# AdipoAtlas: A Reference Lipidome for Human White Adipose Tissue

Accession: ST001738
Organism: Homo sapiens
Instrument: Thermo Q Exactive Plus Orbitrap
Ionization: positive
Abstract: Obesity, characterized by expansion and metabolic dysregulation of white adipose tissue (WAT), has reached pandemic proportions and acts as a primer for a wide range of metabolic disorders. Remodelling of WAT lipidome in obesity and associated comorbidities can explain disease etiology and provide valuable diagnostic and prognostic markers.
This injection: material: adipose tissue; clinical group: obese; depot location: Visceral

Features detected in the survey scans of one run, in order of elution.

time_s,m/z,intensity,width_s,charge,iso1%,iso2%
59,696.438,7.8e5,7,-,-,-
59,304.696,7.0e5,7,-,-,-
59,447.904,6.8e5,4,-,-,-
59,229.091,6.8e5,8,-,-,-
59,463.283,6.7e5,4,-,-,-
59,622.364,6.5e5,8,-,-,-
59,350.196,6.2e5,7,-,-,-
59,449.222,6.2e5,4,-,-,-
59,666.390,5.9e5,7,-,-,-
59,477.959,5.9e5,5,-,-,-
59,335.684,5.8e5,4,-,-,-
59,760.822,5.8e5,3,-,-,-
59,486.254,5.7e5,9,-,-,-
59,760.461,5.6e5,5,-,-,-
59,613.861,5.6e5,6,-,-,-
59,465.778,5.5e5,7,-,-,-
59,584.356,5.9e6,8,2,65,-
59,275.110,5.1e6,7,1,9,-
59,604.354,4.7e6,8,1,33,-
59,377.233,4.6e6,9,2,40,-
59,355.220,4.2e6,9,2,32,-
59,474.291,3.9e6,7,-,-,-
59,648.380,3.5e6,7,1,34,-
59,335.222,3.1e6,8,2,39,-
59,443.272,3.1e6,8,2,46,-
59,140.105,2.5e6,6,-,-,-
59,692.406,2.5e6,6,1,37,-
59,527.661,2.2e6,6,3,56,-
59,446.259,2.1e6,8,1,19,-
59,465.286,2.1e6,6,2,34,-
59,384.223,2.0e6,9,-,-,-
59,209.102,2.0e6,11,-,-,-
59,204.123,1.9e6,9,-,-,-
59,132.077,1.6e6,11,-,-,-
59,393.209,1.6e6,5,-,-,-
59,702.863,1.6e6,4,-,-,-
59,346.707,1.6e6,7,-,-,-
59,408.251,1.3e6,8,2,52,-
59,487.299,1.3e6,5,2,41,-
59,736.432,1.3e6,7,1,37,-
59,389.178,1.3e6,4,-,-,-
59,599.390,1.2e6,8,1,47,-
59,477.231,1.2e6,4,-,-,-
59,439.609,1.2e6,3,-,-,-
59,652.873,1.2e6,5,2,64,-
59,379.711,1.1e6,5,-,-,-
59,521.257,1.1e6,5,-,-,-
59,542.336,1.1e6,7,3,75,-
59,134.118,1.1e6,8,-,-,-
59,587.336,1.1e6,5,2,46,-
59,154.984,1.1e6,6,-,-,-
59,437.236,1.1e6,4,-,-,-
59,166.086,1.0e6,13,-,-,-
59,433.204,1.0e6,4,-,-,-
59,144.102,9.5e5,9,-,-,-
59,340.197,8.5e5,10,-,-,-
59,390.733,8.2e5,6,-,-,-
59,411.234,7.5e5,6,-,-,-
59,530.281,7.0e5,6,-,-,-
59,525.809,7.0e5,6,-,-,-
59,569.315,6.9e5,4,-,-,-
59,635.372,6.9e5,9,2,70,-
59,323.170,6.7e5,9,-,-,-
59,100.113,6.6e5,9,-,-,-
59,253.066,6.3e5,6,-,-,-
59,247.144,5.5e5,11,-,-,-
59,341.181,5.4e5,9,-,-,-
59,290.959,5.3e5,6,-,-,-
60,305.157,5.6e6,5,1,17,-
60,399.246,5.3e6,8,2,34,-
60,314.181,5.1e6,10,1,15,-
60,358.207,3.8e6,9,1,18,-
60,472.275,3.7e6,8,1,17,-
60,253.128,2.9e6,9,-,-,-
60,379.249,2.8e6,7,2,38,-
60,428.249,2.7e6,9,1,24,-
60,349.183,2.6e6,4,-,-,-
60,270.155,2.5e6,9,-,-,-
60,212.149,1.6e6,10,-,-,-
60,264.196,1.4e6,10,-,-,-
60,363.162,1.2e6,6,-,-,-
60,437.254,1.1e6,8,-,-,-
60,481.262,1.0e6,5,-,-,-
60,194.118,9.8e5,8,-,-,-
60,485.286,9.2e5,7,-,-,-
60,150.104,9.0e5,7,-,-,-
60,445.288,8.9e5,8,-,-,-
60,171.063,8.2e5,10,-,-,-
60,121.040,6.5e5,9,-,-,-
60,399.738,6.3e5,6,-,-,-
60,448.608,5.9e5,5,-,-,-
60,337.700,5.7e5,5,-,-,-
60,442.228,5.5e5,8,-,-,-
60,231.120,5.5e5,6,-,-,-
60,520.333,6.1e6,8,1,24,-
60,564.359,5.5e6,8,-,-,-
60,516.302,5.0e6,8,1,22,-
60,560.328,4.7e6,8,1,24,-
60,231.084,3.4e6,9,1,13,-
60,272.186,3.4e6,8,1,15,-
60,608.385,3.3e6,8,1,32,-
60,235.238,3.0e6,4,-,-,-
60,357.236,3.0e6,8,2,33,-
60,162.112,2.7e6,9,-,-,-
60,327.201,2.2e6,8,-,-,-
60,106.087,1.7e6,9,-,-,-
60,228.121,1.6e6,10,-,-,-
60,652.411,1.5e6,7,1,36,-
60,139.050,1.2e6,9,-,-,-
60,490.286,1.2e6,9,-,-,-
60,368.720,1.2e6,9,-,-,-
60,673.412,1.1e6,7,-,-,-
60,301.126,1.0e6,7,-,-,-
60,380.169,1.0e6,11,-,-,-
60,324.694,9.4e5,9,-,-,-
60,138.091,9.4e5,10,-,-,-
60,484.303,9.4e5,8,-,-,-
60,453.343,9.2e5,10,-,-,-
60,185.129,8.0e5,10,-,-,-
60,189.052,7.6e5,7,-,-,-
60,187.058,7.3e5,9,-,-,-
60,423.777,7.3e5,7,-,-,-
60,780.458,7.3e5,7,-,-,-
60,278.186,7.2e5,8,-,-,-
60,574.307,6.6e5,7,-,-,-
60,153.066,6.5e5,12,-,-,-
60,509.312,6.4e5,8,-,-,-
60,206.175,6.4e5,8,-,-,-
60,116.144,6.4e5,8,-,-,-
60,122.097,5.6e5,11,-,-,-
60,371.227,5.4e5,9,-,-,-
60,381.726,5.3e5,4,-,-,-
60,445.750,5.3e5,4,-,-,-
60,176.066,5.3e5,6,-,-,-
61,402.233,2.8e6,9,1,15,-
61,340.259,1.7e6,11,-,-,-
61,297.154,1.4e6,9,-,-,-
61,358.201,1.4e6,9,-,-,-
61,170.190,1.3e6,8,-,-,-
61,485.358,1.3e6,8,-,-,-
61,300.700,1.2e6,7,-,-,-
61,201.073,1.1e6,6,-,-,-
61,257.162,1.1e6,6,-,-,-
61,270.978,1.1e6,6,-,-,-
61,401.764,8.2e5,8,-,-,-
61,313.209,7.9e5,4,-,-,-
61,177.112,7.4e5,11,-,-,-
61,347.208,7.2e5,7,-,-,-
61,360.238,7.1e5,7,-,-,-
61,205.047,6.9e5,9,-,-,-
61,212.089,6.0e5,10,-,-,-
61,288.922,5.9e5,9,-,-,-
61,367.196,5.6e5,9,-,-,-
61,467.301,5.4e5,7,-,-,-
61,241.204,5.4e5,4,-,-,-
61,135.003,2.0e6,7,-,-,-
61,326.709,1.3e6,9,-,-,-
61,386.238,1.1e6,10,-,-,-
61,416.249,1.0e6,8,-,-,-
61,200.089,8.6e5,9,-,-,-
61,402.270,7.1e5,8,-,-,-
61,460.275,7.0e5,7,-,-,-
61,130.159,5.7e5,12,-,-,-
61,352.232,5.3e5,13,-,-,-
62,243.183,4.3e6,9,-,-,-
62,265.204,3.3e6,8,2,34,-
62,372.223,1.4e6,8,-,-,-
62,129.102,1.4e6,15,-,-,-
62,280.092,9.9e5,8,-,-,-
62,529.400,9.9e5,8,-,-,-
62,245.100,9.7e5,8,-,-,-
62,348.722,9.6e5,9,-,-,-
62,460.254,6.2e5,9,-,-,-
62,241.105,5.4e5,11,-,-,-
62,358.243,6.8e5,8,-,-,-
62,171.169,6.5e5,8,-,-,-
63,149.129,5.8e6,7,-,-,-
63,212.118,2.0e6,10,-,-,-
63,249.225,1.8e6,10,-,-,-
63,358.187,1.4e6,13,1,29,-
63,258.110,1.1e6,10,-,-,-
63,244.198,1.1e6,9,2,37,-
63,179.965,1.8e6,8,-,-,-
63,130.086,7.9e5,13,-,-,-
63,107.071,7.3e5,10,-,-,-
63,255.226,5.4e5,8,-,-,-
64,223.118,2.0e6,9,-,-,-
64,240.144,9.2e5,9,-,-,-
64,124.097,6.8e5,11,-,-,-
64,196.118,6.7e5,9,-,-,-
65,348.210,3.3e6,10,1,26,-
65,168.123,3.2e6,10,-,-,-
65,209.138,1.8e6,9,-,-,-
65,181.963,8.8e5,8,-,-,-
65,117.055,8.7e5,9,-,-,-
65,194.118,6.9e5,12,-,-,-
65,270.191,6.6e5,9,-,-,-
65,181.072,6.4e5,10,-,-,-
65,298.186,5.7e5,8,-,-,-
65,172.072,3.5e6,11,-,-,-
